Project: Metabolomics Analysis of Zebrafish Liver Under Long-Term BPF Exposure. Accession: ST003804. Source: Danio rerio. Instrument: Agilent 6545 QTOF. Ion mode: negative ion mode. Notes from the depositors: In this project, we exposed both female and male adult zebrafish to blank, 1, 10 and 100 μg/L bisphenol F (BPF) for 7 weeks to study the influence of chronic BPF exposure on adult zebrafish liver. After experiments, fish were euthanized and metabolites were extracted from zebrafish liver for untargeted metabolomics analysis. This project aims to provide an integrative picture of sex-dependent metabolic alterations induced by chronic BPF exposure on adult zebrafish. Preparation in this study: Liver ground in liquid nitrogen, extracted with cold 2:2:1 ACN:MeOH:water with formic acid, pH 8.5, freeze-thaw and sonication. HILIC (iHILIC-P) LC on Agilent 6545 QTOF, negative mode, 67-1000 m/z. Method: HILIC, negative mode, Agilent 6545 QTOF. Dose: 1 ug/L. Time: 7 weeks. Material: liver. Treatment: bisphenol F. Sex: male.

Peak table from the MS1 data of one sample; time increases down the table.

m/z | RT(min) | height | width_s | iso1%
281.0 | 0.31 | 3.5e2 | 25 | -
495.0 | 0.43 | 2.8e2 | 20 | -
246.0 | 0.45 | 2.9e2 | 9 | -
485.1 | 0.69 | 4.0e2 | 14 | -
339.2 | 0.73 | 3.2e2 | 7 | -
499.2 | 0.73 | 2.8e2 | 9 | -
174.0 | 0.74 | 3.4e2 | 10 | -
150.0 | 0.74 | 3.2e2 | 23 | -
173.0 | 0.76 | 2.7e2 | 8 | -
210.9 | 0.78 | 3.5e2 | 13 | -
232.9 | 0.81 | 3.9e2 | 11 | -
343.1 | 0.81 | 3.5e2 | 12 | -
85.0 | 0.83 | 3.4e2 | 6 | -
481.3 | 0.93 | 4.0e2 | 4 | -
777.6 | 0.93 | 3.9e2 | 9 | -
481.3 | 0.94 | 3.4e2 | 5 | -
374.2 | 0.98 | 3.5e2 | 4 | -
125.9 | 0.99 | 3.7e2 | 10 | -
270.2 | 0.99 | 3.4e2 | 6 | -
621.4 | 0.99 | 3.4e2 | 4 | -
129.1 | 0.99 | 3.3e2 | 4 | -
897.6 | 0.99 | 2.9e2 | 10 | -
249.2 | 1.01 | 3.2e2 | 5 | -
344.2 | 1.03 | 3.0e2 | 6 | -
932.6 | 1.08 | 3.8e2 | 6 | -
320.2 | 1.08 | 3.5e2 | 6 | -
245.0 | 1.13 | 3.9e2 | 8 | -
768.3 | 1.16 | 2.4e2 | 6 | -
239.1 | 1.21 | 2.8e2 | 17 | -
296.1 | 1.31 | 4.0e2 | 4 | -
214.8 | 1.34 | 3.6e2 | 12 | -
562.9 | 1.36 | 3.7e2 | 15 | -
343.1 | 1.37 | 3.9e2 | 6 | -
232.9 | 1.39 | 3.5e2 | 6 | -
513.2 | 1.42 | 2.4e2 | 5 | -
426.8 | 1.46 | 4.0e2 | 27 | -
107.9 | 1.47 | 2.9e2 | 14 | -
428.8 | 1.49 | 3.6e2 | 14 | -
742.4 | 1.49 | 3.1e2 | 14 | -
75.0 | 1.54 | 3.3e2 | 6 | -
284.3 | 1.57 | 3.1e2 | 9 | -
272.9 | 1.59 | 3.3e2 | 12 | -
261.0 | 1.67 | 3.7e2 | 8 | -
883.5 | 1.67 | 2.9e2 | 9 | -
885.5 | 1.71 | 3.8e2 | 8 | -
841.5 | 1.71 | 2.9e2 | 8 | -
553.3 | 1.74 | 2.7e2 | 6 | -
81.0 | 1.74 | 2.5e2 | 7 | -
529.3 | 1.77 | 3.9e2 | 6 | -
265.1 | 1.77 | 3.6e2 | 12 | -
276.9 | 1.77 | 2.6e2 | 8 | -
381.2 | 1.81 | 3.5e2 | 12 | -
173.0 | 1.81 | 3.2e2 | 5 | -
171.1 | 1.84 | 3.4e2 | 9 | -
341.1 | 1.87 | 3.0e2 | 4 | -
465.3 | 1.92 | 3.2e2 | 5 | -
195.9 | 1.99 | 2.8e2 | 8 | -
238.1 | 2.00 | 3.4e2 | 26 | -
229.0 | 2.07 | 3.5e2 | 5 | -
232.1 | 2.09 | 3.8e2 | 10 | -
256.2 | 2.12 | 3.5e2 | 16 | -
123.9 | 2.14 | 3.9e2 | 144 | -
143.0 | 2.15 | 3.8e2 | 26 | -
125.9 | 2.17 | 3.0e2 | 28 | -
105.9 | 2.19 | 3.7e2 | 15 | -
89.0 | 2.24 | 3.3e2 | 22 | -
137.0 | 2.25 | 3.5e2 | 8 | -
186.1 | 2.27 | 3.3e2 | 6 | -
232.9 | 2.32 | 4.0e2 | 22 | -
210.9 | 2.37 | 3.0e2 | 21 | -
81.0 | 2.37 | 2.9e2 | 9 | -
167.1 | 2.39 | 2.6e2 | 7 | -
256.2 | 2.40 | 3.3e2 | 8 | -
195.9 | 2.40 | 3.2e2 | 13 | -
485.1 | 2.45 | 3.7e2 | 21 | -
305.1 | 2.45 | 3.6e2 | 14 | -
189.0 | 2.52 | 3.6e2 | 6 | -
178.0 | 2.60 | 3.7e2 | 10 | -
101.0 | 2.60 | 2.8e2 | 9 | -
93.0 | 2.62 | 3.9e2 | 101 | -
966.0 | 2.63 | 3.0e2 | 28 | -
217.1 | 2.75 | 3.1e2 | 14 | -
150.0 | 2.80 | 3.5e2 | 51 | -
284.3 | 2.87 | 3.8e2 | 85 | -
477.2 | 2.87 | 3.8e2 | 10 | -
966.0 | 2.88 | 2.9e2 | 9 | -
81.0 | 2.93 | 2.5e2 | 9 | -
154.9 | 3.05 | 3.9e2 | 67 | -
966.0 | 3.07 | 3.1e2 | 19 | -
210.1 | 3.12 | 3.5e2 | 23 | -
171.1 | 3.13 | 3.0e2 | 9 | -
85.0 | 3.20 | 3.3e2 | 12 | -
198.0 | 3.22 | 3.3e2 | 12 | -
389.1 | 3.30 | 3.9e2 | 18 | -
101.1 | 3.30 | 3.7e2 | 23 | -
171.1 | 3.30 | 2.5e2 | 10 | -
125.9 | 3.31 | 3.6e2 | 12 | -
85.0 | 3.35 | 3.7e2 | 7 | -
250.1 | 3.36 | 2.9e2 | 8 | -
281.0 | 3.38 | 2.9e2 | 12 | -
369.1 | 3.40 | 3.1e2 | 17 | -
130.1 | 3.48 | 2.7e2 | 10 | -
150.0 | 3.48 | 2.6e2 | 10 | -
81.0 | 3.50 | 3.8e2 | 35 | -
256.2 | 3.55 | 3.3e2 | 10 | -
105.9 | 3.60 | 3.1e2 | 43 | -
966.0 | 3.60 | 2.6e2 | 11 | -
256.2 | 3.61 | 2.8e2 | 11 | -
363.1 | 3.63 | 2.6e2 | 5 | -
272.9 | 3.75 | 3.1e2 | 19 | -
190.0 | 3.78 | 3.8e2 | 22 | -
184.1 | 3.81 | 3.1e2 | 18 | -
215.1 | 3.83 | 2.6e2 | 11 | -
101.1 | 3.85 | 3.6e2 | 21 | -
365.0 | 3.85 | 3.2e2 | 11 | -
71.0 | 3.85 | 3.2e2 | 15 | -
347.0 | 3.86 | 2.9e2 | 7 | -
149.0 | 3.88 | 3.9e2 | 28 | -
338.0 | 3.88 | 3.5e2 | 8 | -
356.1 | 3.88 | 3.0e2 | 6 | -
258.9 | 3.96 | 3.1e2 | 8 | -
101.0 | 4.03 | 3.3e2 | 34 | -
215.1 | 4.04 | 2.6e2 | 9 | -
157.1 | 4.09 | 3.8e2 | 15 | -
248.1 | 4.19 | 2.8e2 | 4 | -
311.2 | 4.31 | 3.3e2 | 10 | -
141.0 | 4.33 | 3.8e2 | 37 | -
215.1 | 4.33 | 2.9e2 | 10 | -
272.9 | 4.36 | 2.7e2 | 9 | -
89.0 | 4.38 | 3.0e2 | 9 | -
560.9 | 4.41 | 4.0e2 | 169 | -
136.0 | 4.41 | 3.5e2 | 10 | -
154.9 | 4.43 | 3.9e2 | 9 | -
215.1 | 4.44 | 3.3e2 | 4 | -
336.9 | 4.46 | 3.6e2 | 12 | -
301.0 | 4.46 | 3.3e2 | 10 | -
182.1 | 4.51 | 3.3e2 | 11 | -
159.1 | 4.57 | 3.3e2 | 5 | -
157.1 | 4.59 | 3.4e2 | 13 | -
105.9 | 4.59 | 3.0e2 | 6 | -
300.0 | 4.61 | 3.9e2 | 26 | -
89.0 | 4.61 | 3.1e2 | 23 | -
140.1 | 4.61 | 2.7e2 | 7 | -
87.0 | 4.62 | 3.2e2 | 24 | -
215.1 | 4.64 | 3.5e2 | 7 | -
258.9 | 4.64 | 3.2e2 | 14 | -
169.9 | 4.66 | 3.2e2 | 6 | -
101.0 | 4.69 | 3.7e2 | 37 | -
75.0 | 4.71 | 3.0e2 | 8 | -
560.9 | 4.77 | 3.0e2 | 6 | -
136.0 | 4.77 | 2.5e2 | 7 | -
345.0 | 4.81 | 3.9e2 | 4 | -
165.0 | 4.81 | 3.5e2 | 10 | -
312.9 | 4.92 | 3.6e2 | 5 | -
226.0 | 4.92 | 3.5e2 | 10 | -
330.9 | 4.94 | 3.7e2 | 5 | -
248.1 | 4.94 | 3.4e2 | 5 | -
92.9 | 4.94 | 3.1e2 | 5 | -
81.0 | 5.02 | 3.4e2 | 10 | -
292.1 | 5.04 | 4.0e2 | 9 | -
111.0 | 5.04 | 2.8e2 | 14 | -
85.0 | 5.11 | 2.8e2 | 19 | -
272.9 | 5.12 | 3.3e2 | 23 | -
293.1 | 5.15 | 4.0e2 | 21 | -
220.1 | 5.17 | 3.9e2 | 6 | -
132.0 | 5.17 | 2.8e2 | 6 | -
101.0 | 5.19 | 4.0e2 | 91 | -
336.9 | 5.19 | 4.0e2 | 16 | -
229.1 | 5.19 | 3.4e2 | 30 | -
187.1 | 5.22 | 3.2e2 | 4 | -
190.0 | 5.25 | 3.9e2 | 23 | -
293.2 | 5.29 | 4.0e2 | 23 | -
222.1 | 5.37 | 3.6e2 | 6 | -
317.0 | 5.42 | 3.8e2 | 8 | -
81.0 | 5.42 | 3.7e2 | 17 | -
130.0 | 5.45 | 3.4e2 | 8 | -
185.0 | 5.49 | 4.0e2 | 6 | -
560.9 | 5.55 | 3.5e2 | 50 | -
348.1 | 5.57 | 3.4e2 | 7 | -
307.0 | 5.59 | 3.9e2 | 8 | -
101.1 | 5.60 | 2.6e2 | 8 | -
85.0 | 5.62 | 3.5e2 | 10 | -
81.0 | 5.62 | 2.9e2 | 14 | -
90.0 | 5.65 | 3.6e2 | 4 | -
157.1 | 5.67 | 3.7e2 | 30 | -
173.0 | 5.67 | 3.1e2 | 17 | -
140.1 | 5.72 | 3.3e2 | 20 | -
141.0 | 5.72 | 3.1e2 | 9 | -
220.0 | 5.74 | 3.8e2 | 12 | -
425.1 | 5.74 | 3.7e2 | 6 | -
157.1 | 5.74 | 3.3e2 | 28 | -
215.1 | 5.78 | 4.0e2 | 18 | -
154.9 | 5.78 | 3.0e2 | 10 | -
181.0 | 5.80 | 3.6e2 | 7 | -
311.2 | 5.80 | 3.4e2 | 13 | -
293.2 | 5.83 | 3.7e2 | 19 | -
353.1 | 5.83 | 3.5e2 | 16 | -
325.2 | 5.83 | 2.8e2 | 4 | -
417.2 | 5.83 | 2.8e2 | 6 | -
360.0 | 5.85 | 3.6e2 | 17 | -
239.0 | 5.85 | 3.5e2 | 11 | -
473.2 | 5.85 | 3.5e2 | 14 | -
111.0 | 5.87 | 4.0e2 | 12 | -
229.0 | 5.87 | 2.9e2 | 10 | -
101.1 | 5.87 | 2.7e2 | 13 | -
169.1 | 5.90 | 4.0e2 | 18 | -
201.0 | 5.90 | 3.9e2 | 24 | -
141.0 | 5.90 | 2.7e2 | 8 | -
546.2 | 5.92 | 3.5e2 | 6 | -
189.0 | 5.92 | 2.9e2 | 9 | -
121.0 | 5.98 | 3.9e2 | 11 | -
143.1 | 6.00 | 4.0e2 | 29 | -
363.1 | 6.03 | 4.0e2 | 4 | -
146.0 | 6.03 | 3.8e2 | 9 | -
87.0 | 6.22 | 3.1e2 | 6 | -
81.0 | 6.23 | 3.9e2 | 48 | -
157.1 | 6.32 | 3.6e2 | 34 | -
404.1 | 6.35 | 2.9e2 | 5 | -
88.0 | 6.43 | 3.4e2 | 7 | -
250.0 | 6.43 | 2.8e2 | 6 | -
167.0 | 6.45 | 3.5e2 | 6 | -
128.0 | 6.48 | 3.4e2 | 7 | -
237.1 | 6.48 | 3.3e2 | 18 | -
105.9 | 6.50 | 3.6e2 | 70 | -
560.9 | 6.53 | 3.3e2 | 27 | -
165.0 | 6.55 | 3.8e2 | 14 | -
121.0 | 6.55 | 2.9e2 | 32 | -
85.0 | 6.55 | 2.8e2 | 12 | -
487.2 | 6.56 | 4.0e2 | 5 | -
293.2 | 6.58 | 3.8e2 | 23 | -
272.9 | 6.58 | 2.5e2 | 6 | -
171.0 | 6.60 | 3.7e2 | 17 | -
89.0 | 6.60 | 2.9e2 | 7 | -
105.9 | 6.61 | 3.2e2 | 5 | -
123.0 | 6.66 | 3.5e2 | 6 | -
250.0 | 6.70 | 3.0e2 | 4 | -
97.0 | 6.73 | 2.6e2 | 6 | -
238.0 | 6.76 | 3.7e2 | 6 | -
101.1 | 6.80 | 3.2e2 | 20 | -
969.2 | 6.81 | 2.9e2 | 4 | -
315.1 | 6.88 | 3.3e2 | 6 | -
157.1 | 6.90 | 3.6e2 | 41 | -
560.9 | 6.93 | 3.1e2 | 31 | -
279.1 | 6.93 | 3.1e2 | 4 | -
134.0 | 7.05 | 3.8e2 | 9 | -
123.0 | 7.05 | 2.6e2 | 4 | -
134.0 | 7.13 | 3.1e2 | 5 | -
154.9 | 7.16 | 3.3e2 | 10 | -
191.0 | 7.18 | 3.2e2 | 9 | -
270.0 | 7.24 | 3.6e2 | 7 | -
143.1 | 7.26 | 3.6e2 | 62 | -
487.1 | 7.33 | 4.0e2 | 5 | -
191.0 | 7.36 | 3.1e2 | 12 | -
425.0 | 7.39 | 2.8e2 | 5 | -
560.9 | 7.39 | 2.7e2 | 8 | -
601.1 | 7.49 | 3.5e2 | 4 | -
85.0 | 7.58 | 2.4e2 | 7 | -
81.0 | 7.71 | 4.0e2 | 82 | -
85.0 | 7.84 | 3.0e2 | 13 | -
221.1 | 7.86 | 3.9e2 | 8 | -
143.1 | 7.92 | 3.0e2 | 33 | -
147.0 | 7.96 | 3.2e2 | 21 | -
263.0 | 8.06 | 3.0e2 | 5 | -
143.9 | 8.07 | 3.3e2 | 20 | -
348.9 | 8.12 | 4.0e2 | 13 | -
157.1 | 8.21 | 3.0e2 | 29 | -
250.0 | 8.24 | 3.1e2 | 9 | -
176.9 | 8.26 | 4.0e2 | 5 | -
85.0 | 8.31 | 3.1e2 | 7 | -
96.0 | 8.34 | 3.8e2 | 56 | -
155.0 | 8.35 | 2.6e2 | 11 | -
189.0 | 8.50 | 3.9e2 | 18 | -
97.0 | 8.57 | 3.8e2 | 11 | -
167.0 | 8.57 | 3.1e2 | 10 | -
81.0 | 8.65 | 3.2e2 | 19 | -
298.9 | 8.72 | 3.6e2 | 4 | -
81.0 | 8.82 | 3.1e2 | 12 | -
143.1 | 8.85 | 3.0e2 | 13 | -
85.0 | 8.87 | 3.7e2 | 9 | -
85.0 | 9.10 | 2.6e2 | 10 | -
166.1 | 9.18 | 3.2e2 | 8 | -
115.1 | 9.22 | 3.7e2 | 59 | -
302.1 | 9.35 | 3.8e2 | 5 | -
143.1 | 9.37 | 3.7e2 | 25 | -
188.9 | 9.38 | 3.4e2 | 14 | -
157.1 | 9.57 | 3.8e2 | 11 | -
97.0 | 9.80 | 3.5e2 | 18 | -
143.1 | 9.98 | 2.5e2 | 10 | -
238.9 | 10.05 | 4.0e2 | 8 | -
174.0 | 10.11 | 3.6e2 | 75 | -
191.0 | 10.11 | 3.0e2 | 9 | -
232.9 | 10.16 | 4.0e2 | 93 | -
97.0 | 10.20 | 3.4e2 | 7 | -
115.1 | 10.29 | 3.6e2 | 66 | -
97.0 | 10.36 | 3.6e2 | 13 | -
81.0 | 10.36 | 3.0e2 | 14 | -
143.1 | 10.41 | 2.6e2 | 6 | -
115.1 | 10.56 | 3.2e2 | 37 | -
143.1 | 10.58 | 2.7e2 | 8 | -
97.0 | 10.61 | 3.4e2 | 14 | -
81.0 | 10.61 | 2.8e2 | 8 | -
97.0 | 10.83 | 3.5e2 | 26 | -
143.1 | 10.88 | 3.3e2 | 11 | -
560.9 | 10.88 | 2.7e2 | 18 | -
115.1 | 11.42 | 3.3e2 | 30 | -
339.9 | 11.51 | 3.6e2 | 82 | -
250.0 | 11.52 | 3.2e2 | 22 | -
560.9 | 11.54 | 2.7e2 | 17 | -
97.0 | 11.55 | 2.9e2 | 44 | -
157.1 | 11.64 | 2.9e2 | 11 | -
143.1 | 11.69 | 2.7e2 | 7 | -
116.9 | 11.74 | 4.0e2 | 35 | -
81.0 | 12.09 | 2.4e2 | 13 | -
81.0 | 12.37 | 2.8e2 | 5 | -
115.1 | 12.43 | 2.8e2 | 25 | -
339.9 | 12.55 | 2.8e2 | 10 | -
143.1 | 12.86 | 2.7e2 | 8 | -
89.0 | 13.06 | 3.6e2 | 38 | -
89.0 | 13.68 | 3.4e2 | 19 | -
96.0 | 13.78 | 2.5e2 | 7 | -
234.9 | 13.88 | 3.0e2 | 21 | -
77.0 | 13.89 | 3.3e2 | 6 | -
115.1 | 14.26 | 2.9e2 | 6 | -
96.0 | 14.27 | 3.1e2 | 7 | -
77.0 | 14.49 | 4.0e2 | 36 | -
337.9 | 14.59 | 2.6e2 | 13 | -
133.0 | 14.62 | 3.2e2 | 22 | -
173.0 | 14.74 | 3.9e2 | 15 | -
96.0 | 15.98 | 3.8e2 | 65 | -
97.0 | 16.00 | 2.6e2 | 5 | -
107.9 | 16.01 | 2.6e2 | 4 | -
325.0 | 16.11 | 3.2e2 | 8 | -
85.0 | 16.45 | 2.9e2 | 6 | -
325.0 | 16.48 | 3.0e2 | 15 | -
265.0 | 16.67 | 2.4e2 | 10 | -
85.0 | 16.78 | 3.0e2 | 26 | -
196.0 | 16.80 | 3.6e2 | 90 | -
103.0 | 16.88 | 3.7e2 | 67 | -
325.0 | 17.22 | 3.5e2 | 31 | -
246.0 | 17.25 | 3.8e2 | 39 | -
325.0 | 17.55 | 3.2e2 | 15 | -
85.0 | 17.83 | 3.1e2 | 10 | -
246.0 | 17.90 | 3.2e2 | 16 | -
281.0 | 17.93 | 3.6e2 | 160 | -
495.0 | 18.12 | 3.0e2 | 12 | -
85.0 | 18.18 | 3.3e2 | 35 | -
246.0 | 18.43 | 3.2e2 | 26 | -
196.0 | 18.45 | 3.0e2 | 21 | -
129.0 | 18.53 | 2.9e2 | 13 | -
85.0 | 18.65 | 2.8e2 | 7 | -
265.0 | 18.65 | 2.4e2 | 19 | -
103.0 | 18.72 | 3.9e2 | 30 | -
183.0 | 18.73 | 3.0e2 | 15 | -
196.0 | 18.77 | 3.6e2 | 26 | -
325.0 | 18.82 | 3.0e2 | 38 | -
85.0 | 18.85 | 3.2e2 | 6 | -
246.0 | 18.92 | 2.7e2 | 27 | -
95.0 | 18.93 | 2.7e2 | 14 | -
85.0 | 19.18 | 3.1e2 | 13 | -
183.0 | 19.30 | 2.6e2 | 7 | -
95.0 | 19.37 | 2.9e2 | 10 | -
281.0 | 19.42 | 3.7e2 | 36 | -
325.0 | 19.52 | 3.1e2 | 31 | -
281.0 | 19.55 | 2.7e2 | 4 | -
246.0 | 19.59 | 2.9e2 | 22 | -
85.0 | 19.74 | 3.1e2 | 37 | -
246.0 | 19.90 | 2.5e2 | 7 | -
196.0 | 19.95 | 3.3e2 | 62 | -
325.0 | 19.95 | 2.7e2 | 19 | -
957.0 | 19.95 | 2.5e2 | 7 | -
265.0 | 19.95 | 2.4e2 | 6 | -
491.0 | 19.97 | 3.6e2 | 167 | -
85.0 | 20.42 | 3.2e2 | 40 | -
495.0 | 20.52 | 2.2e2 | 8 | -
491.0 | 20.69 | 2.9e2 | 23 | -
957.0 | 20.82 | 2.8e2 | 28 | -
85.0 | 21.00 | 3.4e2 | 23 | -
196.0 | 21.20 | 3.4e2 | 34 | -
85.0 | 21.27 | 3.6e2 | 41 | -
325.0 | 21.27 | 3.2e2 | 46 | -
246.0 | 21.29 | 2.8e2 | 11 | -
95.0 | 21.32 | 3.3e2 | 18 | -
957.0 | 21.35 | 2.5e2 | 8 | -
495.0 | 21.77 | 2.3e2 | 8 | -
491.0 | 21.79 | 3.1e2 | 26 | -
246.0 | 21.80 | 2.7e2 | 7 | -
325.0 | 21.85 | 3.6e2 | 28 | -
196.0 | 21.90 | 3.3e2 | 10 | -
957.0 | 22.44 | 2.7e2 | 16 | -
491.0 | 22.55 | 3.2e2 | 72 | -
95.0 | 22.59 | 3.2e2 | 27 | -
183.0 | 22.81 | 2.5e2 | 9 | -
95.0 | 22.86 | 3.0e2 | 9 | -
281.0 | 23.16 | 3.2e2 | 200 | -
325.0 | 23.21 | 2.9e2 | 20 | -
246.0 | 23.21 | 2.3e2 | 7 | -
183.0 | 23.34 | 2.9e2 | 15 | -
129.0 | 23.36 | 3.0e2 | 4 | -
325.0 | 23.37 | 2.6e2 | 6 | -
491.0 | 23.62 | 3.6e2 | 22 | -
246.0 | 23.64 | 3.0e2 | 7 | -
495.0 | 23.79 | 2.3e2 | 11 | -
